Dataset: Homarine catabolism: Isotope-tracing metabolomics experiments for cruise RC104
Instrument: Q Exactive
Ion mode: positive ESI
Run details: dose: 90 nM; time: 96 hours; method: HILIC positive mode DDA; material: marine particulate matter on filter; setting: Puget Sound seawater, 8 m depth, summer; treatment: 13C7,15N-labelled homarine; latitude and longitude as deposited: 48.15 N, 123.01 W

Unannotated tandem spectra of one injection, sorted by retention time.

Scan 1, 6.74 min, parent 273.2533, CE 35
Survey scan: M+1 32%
228.1956 100
226.8517 64
64.0054 56
105.0126 55
160.0403 51
96.9291 48

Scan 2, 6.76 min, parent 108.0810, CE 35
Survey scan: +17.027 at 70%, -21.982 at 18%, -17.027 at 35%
108.0810 100
93.0574 1
59.0735 1

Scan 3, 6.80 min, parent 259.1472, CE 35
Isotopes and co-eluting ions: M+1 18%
217.1588 100
175.1117 46
140.9593 43
70.0659 42
173.1330 39
213.1637 38
57.0707 38
183.8257 34
114.0915 32
63.9158 30
189.1637 30
69.0127 30
97.0034 29

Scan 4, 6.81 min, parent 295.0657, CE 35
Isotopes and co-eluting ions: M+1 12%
159.0276 100
218.7929 8
218.7803 5
63.9927 3

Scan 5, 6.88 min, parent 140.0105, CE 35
58.0659 100
96.0448 99
94.0656 64
126.8471 56
98.9847 52
72.9217 47
122.0393 43
123.0559 43
108.1405 43
100.9303 40
63.9665 39
58.9516 38
118.8491 37
51.9844 36

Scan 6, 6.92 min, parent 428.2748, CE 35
215.1598 100
325.3291 20
380.1639 13
193.1335 11
422.8053 11
272.1931 10
111.9549 10
52.0440 9
179.0101 9
194.2288 8

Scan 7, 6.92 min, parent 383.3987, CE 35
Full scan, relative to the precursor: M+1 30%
216.0883 100
193.1336 93
216.0756 52
313.1745 22
372.7171 20
79.0299 20
259.3217 20
145.0856 17
79.0272 15

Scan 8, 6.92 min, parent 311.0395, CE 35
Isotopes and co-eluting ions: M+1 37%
181.0641 100
223.0882 72
226.8681 57
267.0782 52
235.1361 44
51.0098 44
78.9559 43
252.1284 43
94.1080 38

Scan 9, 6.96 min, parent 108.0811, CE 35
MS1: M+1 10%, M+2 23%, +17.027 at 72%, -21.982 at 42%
108.0811 100
78.9005 1

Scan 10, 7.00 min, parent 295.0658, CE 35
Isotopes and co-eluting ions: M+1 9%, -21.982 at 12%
159.0276 100

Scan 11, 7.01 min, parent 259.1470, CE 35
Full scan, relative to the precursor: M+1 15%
217.1585 100
231.1747 56
69.0706 51
213.1628 49
57.0707 49
175.1115 49
88.0619 43
231.2452 42
100.1187 41
57.0234 39
95.8921 38
63.0804 38
112.9942 37

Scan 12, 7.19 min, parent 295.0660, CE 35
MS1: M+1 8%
159.0276 100
217.2405 15

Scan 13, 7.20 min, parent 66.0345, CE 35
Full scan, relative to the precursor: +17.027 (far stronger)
66.0345 100
60.7835 3
59.2485 3
62.8414 3

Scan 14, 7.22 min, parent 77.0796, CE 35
60.0770 100
59.0692 90
77.0796 73
60.0707 23
59.0629 19
66.6672 3
59.9695 3

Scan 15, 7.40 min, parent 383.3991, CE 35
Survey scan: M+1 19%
215.8037 100
193.1331 55
313.1764 20
55.0598 13
156.0473 13
272.0240 13
57.0150 12
165.1394 12
68.0670 11

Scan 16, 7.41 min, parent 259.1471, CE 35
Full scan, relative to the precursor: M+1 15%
217.1591 100
199.1476 64
231.1733 62
57.0707 56
78.9112 56
127.0617 56
161.0960 53
227.9060 52
82.9326 48
70.0702 47
133.1011 47
108.8600 45
83.9970 42

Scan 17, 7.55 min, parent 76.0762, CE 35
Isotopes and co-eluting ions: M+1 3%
58.0659 100
59.0737 100
76.0763 75

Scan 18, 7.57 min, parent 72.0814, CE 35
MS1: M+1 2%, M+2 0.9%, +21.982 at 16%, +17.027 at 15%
72.0814 100
55.0550 15
57.0580 6

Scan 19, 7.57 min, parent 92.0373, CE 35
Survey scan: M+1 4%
52.0189 100
65.0267 25
72.2819 10
72.1251 8
72.1941 8
78.7465 8
72.3269 8
69.2764 8
72.2767 8
85.1394 8
78.7917 7
68.9535 7
66.5063 7
69.2005 7

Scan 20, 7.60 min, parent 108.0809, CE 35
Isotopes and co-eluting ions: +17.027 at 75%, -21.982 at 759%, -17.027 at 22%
108.0810 100
59.0143 1
59.0734 1
94.9002 1
104.9380 1
70.0373 1

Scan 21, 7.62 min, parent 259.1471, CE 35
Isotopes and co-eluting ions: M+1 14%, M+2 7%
217.1582 100
231.1745 64
128.0455 50
127.0618 45
199.1484 44
76.9111 41
175.1117 41
176.0426 41
204.2617 37

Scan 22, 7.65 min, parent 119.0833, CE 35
119.0836 100
60.0770 36
59.0737 22
59.0692 21
58.0659 15
60.0707 8
59.0629 6

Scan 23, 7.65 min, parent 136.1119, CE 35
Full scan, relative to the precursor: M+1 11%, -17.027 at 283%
136.1120 100
121.0888 2

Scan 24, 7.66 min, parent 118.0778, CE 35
59.0737 100
58.0659 62

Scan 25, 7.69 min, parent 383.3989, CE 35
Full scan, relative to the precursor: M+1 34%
193.1335 100
219.8481 45
219.8602 44
144.9934 34
234.0781 34
262.8656 33
366.7246 30
105.8760 29
313.1767 29
86.0967 25
63.9607 22
67.9917 20

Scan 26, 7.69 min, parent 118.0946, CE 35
59.0737 100
58.0659 69

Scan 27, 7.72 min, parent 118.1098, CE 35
59.0737 100
58.0659 74

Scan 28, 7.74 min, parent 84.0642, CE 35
84.0641 100
56.0502 51
72.0525 36

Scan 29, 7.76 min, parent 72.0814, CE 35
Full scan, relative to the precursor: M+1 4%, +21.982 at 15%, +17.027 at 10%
72.0814 100
55.0550 14
57.0580 5
56.0502 1

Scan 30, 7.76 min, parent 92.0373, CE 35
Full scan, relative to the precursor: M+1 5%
52.0189 100
92.0374 20
65.0268 18
71.9450 8

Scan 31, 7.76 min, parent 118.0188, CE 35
59.0737 100
58.0659 71

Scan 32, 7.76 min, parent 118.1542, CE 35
59.0737 100
58.0659 76

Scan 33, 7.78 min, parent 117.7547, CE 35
59.0737 100
58.0659 73

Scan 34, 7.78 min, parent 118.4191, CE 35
59.0737 100
58.0658 81

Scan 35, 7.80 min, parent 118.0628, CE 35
59.0737 100
58.0658 80

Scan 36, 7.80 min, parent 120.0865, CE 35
120.0904 100
59.0737 9
58.0658 7
60.0770 2
59.0692 1
61.0803 1
61.0741 1
60.0723 1
60.0705 1
60.0660 1

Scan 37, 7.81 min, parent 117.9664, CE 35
59.0737 100
58.0659 71

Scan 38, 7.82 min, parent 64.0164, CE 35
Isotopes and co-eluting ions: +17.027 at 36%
64.0189 100
52.5169 50
62.0810 50

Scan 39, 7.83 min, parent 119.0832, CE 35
119.0836 100
60.0770 38
59.0692 27
59.0737 21
58.0658 15
60.0707 9
59.0628 5

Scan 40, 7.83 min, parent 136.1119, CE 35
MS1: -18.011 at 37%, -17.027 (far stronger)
136.1120 100
121.0887 2

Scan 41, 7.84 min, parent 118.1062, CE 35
59.0737 100
58.0658 77

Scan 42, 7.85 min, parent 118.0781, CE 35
59.0737 100
58.0659 71

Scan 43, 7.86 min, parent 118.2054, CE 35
59.0737 100
58.0659 67

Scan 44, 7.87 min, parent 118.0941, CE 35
59.0737 100
58.0659 71

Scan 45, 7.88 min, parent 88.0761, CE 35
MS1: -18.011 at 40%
70.0658 100
88.0762 90
71.0691 24
71.0498 9
53.0393 3
58.0659 3

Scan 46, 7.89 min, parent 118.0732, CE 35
59.0737 100
58.0658 67

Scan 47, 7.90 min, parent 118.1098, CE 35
59.0737 100
58.0659 79

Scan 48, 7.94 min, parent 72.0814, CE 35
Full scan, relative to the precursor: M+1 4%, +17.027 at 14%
72.0814 100
55.0550 13
57.0580 4
56.0503 1

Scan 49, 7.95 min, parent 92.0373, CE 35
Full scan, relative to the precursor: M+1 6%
52.0189 100
65.0266 21
92.0373 9
56.0430 6
67.9986 6

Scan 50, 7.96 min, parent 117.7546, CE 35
59.0737 100
58.0659 73

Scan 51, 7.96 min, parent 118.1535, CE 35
59.0737 100
58.0659 71

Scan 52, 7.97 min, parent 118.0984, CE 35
59.0737 100
58.0659 73

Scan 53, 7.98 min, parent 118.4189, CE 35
59.0737 100
58.0658 76

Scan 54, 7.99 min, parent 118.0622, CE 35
59.0737 100
58.0659 72

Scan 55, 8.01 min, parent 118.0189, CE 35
59.0737 100
58.0659 75

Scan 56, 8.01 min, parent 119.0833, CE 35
119.0836 100
60.0770 36
59.0692 26
59.0737 22
58.0659 17
60.0707 8
59.0629 7

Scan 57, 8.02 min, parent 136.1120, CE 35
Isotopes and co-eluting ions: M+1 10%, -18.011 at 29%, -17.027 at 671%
136.1120 100
121.0888 2

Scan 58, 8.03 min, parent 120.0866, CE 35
120.0903 100
59.0737 9
58.0659 7
60.0770 2
59.0692 1
61.0804 1
61.0738 1
60.0723 1
60.0705 1
60.0661 1

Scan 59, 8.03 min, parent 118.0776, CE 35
59.0737 100
58.0659 68

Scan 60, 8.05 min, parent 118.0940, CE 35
59.0737 100
58.0659 65

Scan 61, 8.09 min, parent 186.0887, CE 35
116.1072 100
126.0549 78
70.0657 74
72.0927 65
61.0358 61
178.8957 61
64.0245 60
58.0557 56
81.0704 55

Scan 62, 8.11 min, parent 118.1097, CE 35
59.0737 100
58.0658 77

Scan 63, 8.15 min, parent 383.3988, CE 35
193.1337 100
218.8279 78
235.0795 37
339.0193 27
67.0415 23
340.0150 21
110.0712 21
313.1767 19
238.9527 18
85.0712 18
69.0789 16

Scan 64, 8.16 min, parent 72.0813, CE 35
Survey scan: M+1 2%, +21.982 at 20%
72.0814 100
55.0550 13
57.0581 5
56.0502 1

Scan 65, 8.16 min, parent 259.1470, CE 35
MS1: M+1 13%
217.1586 100
80.0343 54
63.9140 54
64.0536 46
133.1018 45
130.0868 43

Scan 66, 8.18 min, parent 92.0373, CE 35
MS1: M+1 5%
52.0189 100
65.0266 28
92.0373 14
63.9304 11
66.0219 9
79.0337 9
79.0581 9
61.9268 8
78.9557 8

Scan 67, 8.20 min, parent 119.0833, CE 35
119.0836 100
60.0770 35
59.0737 25
59.0692 24
58.0659 17
60.0707 9
59.0629 7

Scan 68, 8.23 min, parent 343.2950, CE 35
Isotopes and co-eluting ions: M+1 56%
240.2318 100
219.8541 6
57.0706 4
71.0862 4
183.1741 3

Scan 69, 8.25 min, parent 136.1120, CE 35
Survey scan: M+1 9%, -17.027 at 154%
136.1120 100
121.0888 2

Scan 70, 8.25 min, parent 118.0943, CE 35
59.0737 100
58.0659 66

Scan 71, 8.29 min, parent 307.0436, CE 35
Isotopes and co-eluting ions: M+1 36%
307.0430 100
175.0017 44
251.0462 16
69.0341 13
86.0405 13
57.0082 13
159.1147 13
187.9778 12
169.0118 11
164.2043 11

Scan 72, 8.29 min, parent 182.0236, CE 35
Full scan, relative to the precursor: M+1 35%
135.9917 100
117.9814 41
56.0502 34
99.9711 32
159.0074 30
136.0004 28
154.0101 20
154.0022 19
177.0262 18
136.0424 15
136.0756 14
159.0154 12
141.0309 9
56.9654 9

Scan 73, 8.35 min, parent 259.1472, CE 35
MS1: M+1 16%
217.1586 100
195.0741 68
212.9767 60
84.0448 41
235.9916 40
91.0545 35
213.1628 33
203.1066 31
75.9001 31
204.2498 30
138.9221 30
198.9899 30
161.0850 29
52.9221 28

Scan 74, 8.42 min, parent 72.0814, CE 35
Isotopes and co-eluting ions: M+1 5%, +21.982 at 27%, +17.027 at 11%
72.0814 100
55.0550 14
57.0580 4
56.0502 1

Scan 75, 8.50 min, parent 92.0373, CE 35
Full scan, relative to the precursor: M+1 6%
52.0189 100
65.0266 20
92.0372 17

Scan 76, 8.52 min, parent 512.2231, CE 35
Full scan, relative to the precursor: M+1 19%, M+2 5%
494.2126 100
512.2233 33
249.1230 29
217.0968 19
285.1438 14
175.0863 12
218.1047 11
164.0703 9
190.1097 9
267.1335 8
173.1069 8
189.1021 7
476.2026 7
205.1333 7

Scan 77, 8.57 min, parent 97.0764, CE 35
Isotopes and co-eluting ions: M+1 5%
97.0764 100
56.0502 4
70.0657 1
56.9655 1
69.0453 1

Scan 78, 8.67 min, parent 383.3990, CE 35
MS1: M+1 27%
193.1336 100
175.9006 23
60.9419 22
72.9102 22

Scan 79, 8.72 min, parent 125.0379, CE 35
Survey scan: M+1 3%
102.0222 100
120.0326 75
125.0379 17
100.0246 9
118.0350 7
84.0119 5
97.0764 5
84.0813 4

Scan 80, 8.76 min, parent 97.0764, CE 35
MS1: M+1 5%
97.0764 100
56.0502 4
70.0658 2
56.9655 1

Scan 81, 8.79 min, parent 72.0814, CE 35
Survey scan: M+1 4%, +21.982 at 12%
72.0814 100
55.0550 16
57.0580 5
56.0502 1

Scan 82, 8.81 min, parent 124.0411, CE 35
101.0253 100
119.0356 73
124.0392 47
100.0246 20
118.0350 14
83.0151 9
63.0071 4
64.0103 3
83.0606 3
64.0148 3

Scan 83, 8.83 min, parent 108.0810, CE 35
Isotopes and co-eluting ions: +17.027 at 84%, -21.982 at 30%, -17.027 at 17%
108.0811 100
94.9861 1
67.9418 1

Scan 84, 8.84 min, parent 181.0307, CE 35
135.9917 100
97.0513 77
117.9813 44
99.9710 33
159.0077 21
86.0355 21
154.0094 19
154.0031 19
56.9655 16
165.0524 12
56.0502 12
159.0160 11
136.0754 9
140.0566 7

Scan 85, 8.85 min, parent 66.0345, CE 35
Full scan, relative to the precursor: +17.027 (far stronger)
66.0345 100
53.3332 3

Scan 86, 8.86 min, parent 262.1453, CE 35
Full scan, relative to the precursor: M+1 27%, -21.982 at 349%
244.1346 100
262.1449 28
58.0659 9
239.0237 7
216.0081 6
101.0408 5
59.0736 5

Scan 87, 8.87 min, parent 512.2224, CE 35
494.2114 100
512.2222 71
285.1435 64
164.0705 44
219.8331 41
249.1230 27
357.9788 20
217.0975 20
432.2133 18
89.0603 15
394.9288 14
82.1028 13
175.1886 13
450.9540 13

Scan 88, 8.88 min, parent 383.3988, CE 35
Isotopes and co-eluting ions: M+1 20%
215.8864 100
193.1335 82
313.1763 20
211.1346 17
356.0226 16
379.7623 16
284.1632 16
78.8790 15
76.8743 15
227.0610 15
78.9072 15
140.8486 15
110.0716 13

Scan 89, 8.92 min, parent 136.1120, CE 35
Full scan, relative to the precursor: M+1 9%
136.1120 100
121.0887 2

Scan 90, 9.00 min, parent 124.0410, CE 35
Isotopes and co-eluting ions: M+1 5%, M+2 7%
101.0253 100
119.0357 81
124.0391 45
100.0247 22
118.0352 13
65.0183 8
83.0151 8
64.0104 6
64.0149 6
63.0071 5

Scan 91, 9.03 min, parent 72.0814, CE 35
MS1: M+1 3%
72.0814 100
55.0550 29
57.0581 9
56.0503 2
